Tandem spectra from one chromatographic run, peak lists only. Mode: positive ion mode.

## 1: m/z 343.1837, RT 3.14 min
strong (>30%): 105.0336 163.0746 341.1541
medium (5-30%): 106.0380 121.0601 137.0584 149.0613 155.0950 157.0499 164.0777 181.0440 190.1084 205.0526 248.1208 267.0995 268.9810 281.0686 287.1177 290.1714 308.1690 313.1004 327.0907

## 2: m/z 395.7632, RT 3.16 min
strong (>30%): 133.0868 144.0765 177.1122 188.1015 210.1161 221.1385 232.1285 254.1445 276.1538 384.2348 384.7365 385.2392 393.2466
medium (5-30%): 166.0894 178.1142 199.1251 243.1511 265.1658 362.2161 373.2124 392.7468 393.7505

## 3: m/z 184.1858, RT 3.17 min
strong (>30%): 127.1115
medium (5-30%): 97.9718 99.0463 101.0590 109.0961 117.0747 119.0840 123.0427 128.1147 137.0947 148.0649 152.8228 153.0466 155.0827 155.9753 156.1404 159.9738 165.0219 165.0532 167.1054 182.0265

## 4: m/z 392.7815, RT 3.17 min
strong (>30%): 133.0864 243.1508 384.2335 384.7341
medium (5-30%): 124.0813 144.0758 167.0414 177.1142 185.1108 199.1235 210.1134 221.1368 232.1243 254.1419 261.1584 265.1622 276.1591 309.1950 351.2028 385.2353 391.1725 391.2072

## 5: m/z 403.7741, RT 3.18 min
strong (>30%): 395.2253 395.7244
medium (5-30%): 133.0860 177.1141 210.1187 233.0734 254.1407 276.1560 351.7082 365.1575 384.2364 384.7452 385.2356 389.1865 392.7488 393.2554 393.7521 394.2450 396.2273 401.1149 401.7589
weak (<5%): 166.0914

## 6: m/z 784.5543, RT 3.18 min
strong (>30%): 107.0477 133.0896 182.9854 185.0975 189.0571 195.0307 201.1282 225.0974 309.2105 364.1683 372.7096 382.1230 395.2269 486.6664 549.7887 599.2224 602.2000 611.3047 638.2954 739.6696 767.4683 768.4655

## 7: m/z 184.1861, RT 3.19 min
strong (>30%): 118.9429 137.0979 140.9993 151.9856 155.0627 156.1377 160.9736 171.0664 181.0993 182.1310
medium (5-30%): 109.1043 121.0950 122.0663 125.9855 127.1092 128.0764 129.1181 137.1292 140.0494 142.0685 157.1392 181.1502

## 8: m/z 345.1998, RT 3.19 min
strong (>30%): 105.0341 137.0592 163.0746
medium (5-30%): 103.0528 106.0338 122.0326 133.0642 135.0823 138.0645 164.0786 177.0938 181.0484 185.1157 203.1047 235.1132 246.1014 263.0689 263.1025 295.1296 302.1444 327.1608 329.1989

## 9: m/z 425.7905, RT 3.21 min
strong (>30%): 414.7601 415.2614 417.2391 417.7394
medium (5-30%): 133.0851 177.1109 221.1359 232.1285 233.0713 254.1415 276.1511 298.1668 320.1767 406.2448 406.7515 407.2488 415.7621 418.2395 418.7456 423.2736 423.7744 424.2774

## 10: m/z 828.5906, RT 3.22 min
strong (>30%): 811.4881 812.4921
medium (5-30%): 119.0882 128.0651 133.0860 137.0653 157.0946 219.1262 261.1053 263.1450 309.1899 416.2716 441.2682 452.1695 570.6686 579.9779 616.0572 618.0872 726.8277 813.5015 825.9607 826.9818

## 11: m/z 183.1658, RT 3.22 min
strong (>30%): 156.1378 181.0496
medium (5-30%): 95.0118 105.0288 109.0711 109.1043 113.9631 123.0435 125.0635 139.1097 146.0177 153.0540 155.0676 156.0173 157.1410 163.0297 165.0479 170.0640 172.0742 180.0866 181.0244 181.1201

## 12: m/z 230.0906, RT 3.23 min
strong (>30%): 105.0333 149.0600 211.0963
medium (5-30%): 106.0360 150.0634 160.9902 179.0011 197.0108 207.0531 212.0990
weak (<5%): 84.0468 86.0251 117.0001 117.8914 121.1147 145.0162 151.0638 161.9969 177.0537 202.7584 213.0905 215.0232

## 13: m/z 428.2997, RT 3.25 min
strong (>30%): 133.0860 155.0983 177.1122 199.1245 221.1376 243.1517 265.1642
medium (5-30%): 89.0574 102.0678 124.0812 134.0907 168.1064 283.1751 287.1745 287.6818 309.1873 309.6911 327.2023 353.2177 384.2371 397.2458 406.2455

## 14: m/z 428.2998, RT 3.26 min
strong (>30%): 133.0861 177.1117 199.1238 221.1380 243.1511
medium (5-30%): 102.0666 111.0740 124.0803 134.0880 146.0947 155.0991 175.0963 219.1222 265.1646 287.1799 309.1896 353.2165 384.2367 398.2415 406.2469 406.7532
weak (<5%): 287.6819

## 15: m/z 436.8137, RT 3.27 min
strong (>30%): 133.0853 177.1124 221.1387 428.2608 428.7626
medium (5-30%): 102.0677 131.0708 166.0879 175.0926 188.1038 210.1162 232.1297 239.1493 243.1520 254.1427 265.1640 276.1526 298.1653 309.1903 406.2449 417.2349 429.2587

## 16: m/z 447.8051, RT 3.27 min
strong (>30%): 436.7727 439.2517 439.7520
medium (5-30%): 102.0661 133.0856 177.1123 188.1025 210.1151 218.1047 221.1364 232.1292 240.1135 265.1648 298.1709 428.2625 428.7614 437.2766 437.7758 440.2532 445.2868 445.7873 446.2887

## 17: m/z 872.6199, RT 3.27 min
strong (>30%): 133.0823 153.0588 196.1095 208.1190 247.1351 285.2173 299.0513 353.2153 365.1288 487.1357 531.5823 551.1594 571.7098 653.2054 675.9839 705.8510 711.2017 750.2410 758.2627 829.1625 855.5178 856.5187

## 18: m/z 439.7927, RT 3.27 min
strong (>30%): 133.0860 177.1104 210.1161 232.1270 233.0750 243.1516 428.2635 428.7637 436.7731 437.2750
medium (5-30%): 144.0758 188.1048 199.1281 221.1407 230.1567 254.1384 276.1601 397.2477 406.2543 429.7725 437.7800 438.2797

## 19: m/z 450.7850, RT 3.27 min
strong (>30%): 133.0875 144.0758 232.1254 439.2503 439.7514 440.2542 447.7664 448.2681 448.7654 449.2588
medium (5-30%): 130.0779 166.0883 188.1079 210.1129 253.1319 289.1463 291.0561 309.1863 370.6701 441.1854 447.9223 448.2281

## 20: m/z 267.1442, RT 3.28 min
strong (>30%): 99.0454 105.0717 109.0981 115.0568 133.0518 151.1021 160.9938 173.0957 191.0361 195.1000 203.0615 204.0913 209.0868 217.0211 227.0363 243.7956 245.0484 246.0828 249.1428 249.2212 263.0737 265.1394

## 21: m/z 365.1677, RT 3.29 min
strong (>30%): 107.0826 121.0842 155.0281 157.1296 163.0768 165.0199 191.0663 193.0751 195.0986 214.0844 218.0651 229.0883 233.0720 233.1570 250.1481 251.1266 277.0429 309.1660 320.7067 346.2421 349.0968 363.1753

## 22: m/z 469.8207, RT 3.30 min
strong (>30%): 458.7879 459.2887 461.2648 461.7669 467.3016
medium (5-30%): 133.0867 177.1119 188.1025 221.1393 232.1286 240.1156 447.2398 450.2727 450.7729 459.7898 460.2897 462.2637 467.8023 468.3033
weak (<5%): 199.1253 276.1512 462.7729

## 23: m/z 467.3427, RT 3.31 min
strong (>30%): 458.7856 459.2875 461.2650
medium (5-30%): 89.0593 133.0858 177.1123 221.1391 232.1311 276.1531 277.0946 447.2356 450.2715 450.7738 459.7924 460.2957 461.7670 462.2732
weak (<5%): 102.0685 144.0783 166.0907 199.1218 210.1153

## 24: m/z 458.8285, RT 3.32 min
strong (>30%): 133.0854 177.1112 221.1388 450.2735 450.7765
medium (5-30%): 102.0687 166.0882 188.1022 210.1180 233.0753 243.1513 251.1607 254.1403 265.1626 276.1567 282.1028 287.1796 295.6886 309.1982 415.2454 436.7725 451.2743

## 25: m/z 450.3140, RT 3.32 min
strong (>30%): 133.0861 177.1125 199.1257 221.1394 243.1489 265.1661 287.1761 428.2639
medium (5-30%): 102.0720 155.0982 160.1296 164.1017 212.1049 212.1296 222.0558 239.1475 301.1281 309.1906 329.1022 353.2167 385.1252 448.2209

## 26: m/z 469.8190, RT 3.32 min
strong (>30%): 458.7851 459.2886 461.2657 461.7670 467.2571
medium (5-30%): 133.0858 144.0781 155.0974 188.0959 233.0802 254.1229 261.1116 267.1570 316.0555 339.7170 450.2674 450.7691 459.7910 467.2216 467.3014 467.7975 468.3033

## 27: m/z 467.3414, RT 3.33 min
strong (>30%): 102.0689 450.2726 458.7855 459.2922 461.2663 461.7635 465.2802
medium (5-30%): 133.0869 177.1102 183.0768 210.1190 243.1371 265.1025 265.1467 285.1032 342.0959 362.1345 390.6860 459.1388 459.7764 462.2715 465.1983

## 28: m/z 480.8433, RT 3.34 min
strong (>30%): 133.0864 177.1122 221.1375 265.1622 472.2854 472.7861
medium (5-30%): 102.0654 124.0795 144.0767 210.1141 232.1295 252.1659 254.1407 274.1737 276.1543 295.6872 298.1684 309.1891 397.2367 461.2617 473.2950 479.2432

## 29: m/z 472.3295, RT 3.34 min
strong (>30%): 133.0869 155.0982 177.1125 199.1248 221.1387 243.1505 265.1655 287.1768 309.1902
medium (5-30%): 134.0884 146.0946 178.1196 219.1241 223.1534 233.0785 261.1112 309.6937 310.2011 353.2209 441.2667 469.7762 470.2812

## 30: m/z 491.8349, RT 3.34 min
strong (>30%): 133.0852 480.8008 481.3022 483.2776 483.7785 489.3127 489.8136
medium (5-30%): 144.0792 177.1104 188.1018 210.1160 221.1346 232.1269 265.1638 276.1557 298.1678 472.2836 472.7821 473.2660 481.8012 484.2825 490.3174

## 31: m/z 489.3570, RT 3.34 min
strong (>30%): 480.7988 481.3011 483.2769
medium (5-30%): 133.0856 177.1134 221.1343 254.1376 469.2486 472.2856 472.7868 481.8050 483.7799 484.2780
weak (<5%): 199.1252 295.6946 298.1669 302.1295 306.1554 320.1798 453.2049 473.2818 482.3063

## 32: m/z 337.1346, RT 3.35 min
strong (>30%): 335.1788
medium (5-30%): 99.0601 109.1002 114.9480 123.0833 144.0757 155.1058 160.0466 166.0892 181.9834 185.0703 189.0399 191.7677 211.0636 225.0882 225.1598 235.0888 254.0658 275.1365 317.1274 322.0968 332.8621

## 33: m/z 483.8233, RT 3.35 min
strong (>30%): 133.0851 177.1119 232.1288 254.1406 472.2870 480.8020 481.3014 481.8042
medium (5-30%): 131.0727 166.0889 188.1018 199.1246 210.1164 221.1384 243.1518 265.1682 276.1519 295.6947 298.1679 309.1935 472.7873 482.3043

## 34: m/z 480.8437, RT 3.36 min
strong (>30%): 133.0860 177.1115 221.1370 276.1555 472.2878 472.7878
medium (5-30%): 102.0663 188.1038 199.1258 232.1295 243.1529 254.1413 265.1617 295.6908 309.1928 317.7051 320.1834 339.7157 353.2131 439.2504 461.2639 473.2894

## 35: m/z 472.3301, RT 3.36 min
strong (>30%): 133.0848 177.1124 221.1351 243.1503 265.1619 287.1761 309.1908
medium (5-30%): 102.0685 120.0754 155.0983 175.0966 195.1162 199.1245 222.1337 244.1569 252.1521 261.1113 266.1642 353.2120 441.1266 450.7797 469.2678

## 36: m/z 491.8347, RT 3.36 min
strong (>30%): 472.2888 480.8015 481.3000 481.8036 483.2790 484.2760 489.3155 489.8147 490.3184
medium (5-30%): 133.0850 158.1055 210.1172 221.1396 232.1274 265.1488 274.1788 287.1310 298.1716 332.1117 337.1024 473.2887 483.7794

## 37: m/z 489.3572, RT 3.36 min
strong (>30%): 177.1119 480.8002 481.3018 483.2806 483.7798
medium (5-30%): 133.0875 147.0793 209.1615 210.1146 218.0974 240.1120 265.1596 267.0717 276.1523 327.1948 353.1183 439.2523 469.7483 472.2953 473.7993 481.7975 483.8409

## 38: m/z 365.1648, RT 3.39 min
strong (>30%): 105.0350 109.0960 113.0945 115.0781 167.1004 170.0589 185.1193 197.0043 207.1218 208.1591 215.0630 251.1251 267.0571 283.1122 291.1204 304.0993 309.1617 328.2314 331.1920 332.2204 345.0906 363.1756

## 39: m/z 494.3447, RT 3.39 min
strong (>30%): 133.0870 177.1137 199.1234 221.1381 243.1504 265.1650 287.1765
medium (5-30%): 102.0707 111.0727 131.0700 155.0951 168.1069 175.0956 222.1417 233.0786 245.1417 266.1646 283.1707 309.1876 340.2062 353.2178 472.2862

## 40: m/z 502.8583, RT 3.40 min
strong (>30%): 133.0846 177.1126 199.1237 210.1162 221.1428 222.1423 232.1278 243.1462 265.1615 295.6910 309.1916 317.7025 397.2573 436.7798 450.2711 480.7977 494.2972 494.8027
medium (5-30%): 102.0680 343.0859 405.2232 458.7834

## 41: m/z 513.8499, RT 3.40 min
strong (>30%): 502.8142 503.3112 505.2917 505.7923 511.3291 511.8259
medium (5-30%): 133.0872 177.1119 211.1647 232.1304 265.1587 321.1198 351.1700 494.3001 494.8045 503.8201 504.3396 506.6002 508.3099 511.2501 512.1759 512.3375

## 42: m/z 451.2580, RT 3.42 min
strong (>30%): 173.0807 217.1067 433.2061
medium (5-30%): 101.0610 111.0435 155.0710 218.1099 235.1182 261.1307 323.1702 345.1529 389.1799 434.2073
weak (<5%): 112.0503 113.0613 127.0759 129.0536 156.0713 199.0946 223.0932 390.1761 449.2119

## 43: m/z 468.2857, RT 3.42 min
strong (>30%): 173.0810 217.1066 261.1328 433.2040
medium (5-30%): 111.0463 113.0586 127.0756 132.0056 155.0697 218.1080 225.0793 235.1158 307.1512 323.1707 324.1714 345.1510 373.1581 389.1788 434.2102 435.2069 451.2145 452.2193

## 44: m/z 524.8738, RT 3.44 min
strong (>30%): 133.0858 177.1105 210.1123 221.0804 230.1458 298.1612 365.1346 366.1345 389.1783 442.1712 516.3162 517.3222 523.1880 523.2814
medium (5-30%): 163.0767 167.0670 217.0855 252.1646 261.1214 266.1837 508.0019 516.8914

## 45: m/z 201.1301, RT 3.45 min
strong (>30%): 101.0598 111.0443 129.0548 139.1116
medium (5-30%): 97.0636 106.9962 109.1064 110.9899 112.0860 119.0166 121.0998 127.0411 128.0606 141.0937 145.0247 147.0647 149.0972 155.1122 155.8882 185.1164 189.0460 199.1112

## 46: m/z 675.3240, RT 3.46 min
strong (>30%): 151.0392 313.0912
medium (5-30%): 97.0278 105.0721 110.0367 137.0596 152.0423 163.0764 169.0486 181.0490 221.1175 277.0794 295.0844 314.0955 327.1569 337.1043 337.1432 343.1121 345.1729 365.1343
weak (<5%): 175.0765 544.5928

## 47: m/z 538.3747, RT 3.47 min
strong (>30%): 133.0862 177.1109 221.1385 337.1029
medium (5-30%): 124.0808 155.1008 195.1263 199.1282 243.1507 265.1634 287.1748 291.1245 309.1921 338.1091 341.1257 362.2302 397.2441 441.2687 485.2921 503.3043 535.2726 536.3174

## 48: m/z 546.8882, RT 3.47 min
strong (>30%): 133.0842 337.1049 538.3240
medium (5-30%): 177.1076 221.1381 233.0798 254.1610 265.1703 276.1558 293.1765 309.1945 338.1089 339.7122 349.2045 365.1310 391.1775 480.1959 506.4929 527.2999 539.3255 539.8197 545.2939

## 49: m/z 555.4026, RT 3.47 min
strong (>30%): 133.0838 144.0733 193.0502 223.1327 237.1144 243.1534 263.1205 279.1052 337.1121 339.7133 362.2355 465.6505 481.2596 546.8339 547.3414 547.4225 547.8360 549.8198 553.2524 553.3355 553.6866 553.8083

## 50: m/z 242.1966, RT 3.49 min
strong (>30%): 99.0463 101.0610 109.1002 113.0555 121.0448 131.1117 137.0910 138.0448 147.0262 155.1039 157.1221 159.0696 170.0615 172.0978 183.1037 189.0860 191.0635 197.1048 200.1058 203.1181 208.0702 223.1484

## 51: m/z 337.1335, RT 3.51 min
strong (>30%): 257.0653 335.1824
medium (5-30%): 106.0400 107.0909 129.0729 135.0869 141.0702 145.9313 149.0074 178.0964 179.0662 194.1292 200.0439 210.0453 211.0579 212.0875 229.0703 244.0658 245.1947 275.0865 289.1697 296.0741

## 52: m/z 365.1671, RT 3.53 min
strong (>30%): 107.0045 145.0632 159.0922 163.1226 191.0773 192.1177 194.1237 195.1015 201.0971 203.1012 215.0106 220.1165 227.0585 231.1152 243.0940 267.1502 269.0495 290.0732 320.1765 348.1947 363.1769 363.2116

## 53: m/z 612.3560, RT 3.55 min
strong (>30%): 107.0476 283.1674 284.1720 307.1699
medium (5-30%): 115.0370 131.0480 133.0505 147.0793 150.0770 189.1343 223.0628 295.1026 301.1771 308.1729 317.1099 343.1935 349.1782 350.1860 361.1808 409.2231 415.2126 610.2335

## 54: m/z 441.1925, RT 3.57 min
strong (>30%): 125.0211 145.0632 159.0747 190.0536 195.0501 206.0932 230.1550 233.0766 234.0749 234.1297 235.0930 239.1550 251.1681 271.0656 277.1092 317.1100 375.1395 381.1519 410.0884 418.1525 423.2154 439.2356

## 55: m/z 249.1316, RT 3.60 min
strong (>30%): 105.0350 107.0468 107.0909 123.0768 128.0630 133.1000 137.1306 143.0681 147.1252 156.0647 191.1060 193.1167 207.1421 211.0118 215.1487 221.0438 226.1247 233.1207 239.9982 245.1014 247.0696

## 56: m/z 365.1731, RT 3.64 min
strong (>30%): 99.0443 107.0827 141.0915 163.1175 165.0916 167.0671 202.8180 203.1353 226.1098 231.1062 234.0384 237.1820 243.0932 267.1581 271.1376 293.2142 333.1527 346.1720 346.2534 348.1058 353.1021 363.1777

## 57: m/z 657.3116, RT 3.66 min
strong (>30%): 181.0496 343.1021
medium (5-30%): 107.0497 129.0685 140.0485 153.0573 157.0653 165.0952 182.0518 199.0570 213.0618 297.1441 321.1478 339.1602 343.2042 344.1030 345.1297 365.1363 417.1571 545.0717 572.4141 639.3511

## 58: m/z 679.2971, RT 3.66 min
strong (>30%): 337.1058 365.1349
medium (5-30%): 131.0845 169.0863 173.1273 287.2122 297.0795 334.1758 335.1866 338.1062 352.1575 365.1911 365.2241 366.1351 367.1372 433.1000 441.7789 475.2682 520.0522 549.3007 619.3148 672.0303

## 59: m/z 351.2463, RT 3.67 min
strong (>30%): 349.1984
medium (5-30%): 109.0629 121.1018 141.0939 141.9881 179.1409 182.0856 209.0151 223.1329 232.0807 235.1287 247.0978 267.1549 278.1032 308.1944 311.1861 315.1587 331.0585 335.1373 335.1883 347.7898 348.0688

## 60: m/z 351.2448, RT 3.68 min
strong (>30%): 105.0392 109.0629 141.0892 178.0806 189.1255 220.0812 225.0752 349.1632 349.1996
medium (5-30%): 107.0498 128.0585 143.1062 165.9665 180.0629 195.0998 205.0869 265.1308 288.1497 289.1479 314.2063 317.1738 333.2145

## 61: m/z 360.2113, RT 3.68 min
strong (>30%): 105.0334 163.0754
medium (5-30%): 91.0557 164.0752
weak (<5%): 96.0867 135.1171 147.1277 149.0124 165.0814 188.9478 193.0615 212.0819 214.0875 214.1340 245.1513 269.1475 277.1062 282.0797 289.1598 302.1921 308.0931 341.1033

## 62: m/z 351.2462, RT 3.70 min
strong (>30%): 349.1583 349.2002
medium (5-30%): 95.0856 110.0723 117.0016 119.0884 147.0336 158.0657 163.1100 195.0999 208.1392 209.0668 216.1259 217.0916 236.0564 260.1202 263.0991 305.1650 317.2163 334.2184 335.2209 336.3468

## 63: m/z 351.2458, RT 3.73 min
strong (>30%): 211.1317 349.1600 349.1989
medium (5-30%): 103.0729 121.0951 123.0436 125.0611 131.1049 135.0846 157.1022 157.1371 212.1319 215.0806 234.1539 241.1022 251.0672 310.1064 310.3201 313.2305 316.2006 333.2053 335.2353

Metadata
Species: Homo sapiens
Acquired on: maXis
Study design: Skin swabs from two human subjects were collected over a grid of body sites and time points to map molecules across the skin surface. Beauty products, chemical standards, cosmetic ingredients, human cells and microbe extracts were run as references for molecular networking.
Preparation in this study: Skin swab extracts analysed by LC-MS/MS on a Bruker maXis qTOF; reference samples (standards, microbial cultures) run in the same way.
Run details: material: skin swab
Dataset: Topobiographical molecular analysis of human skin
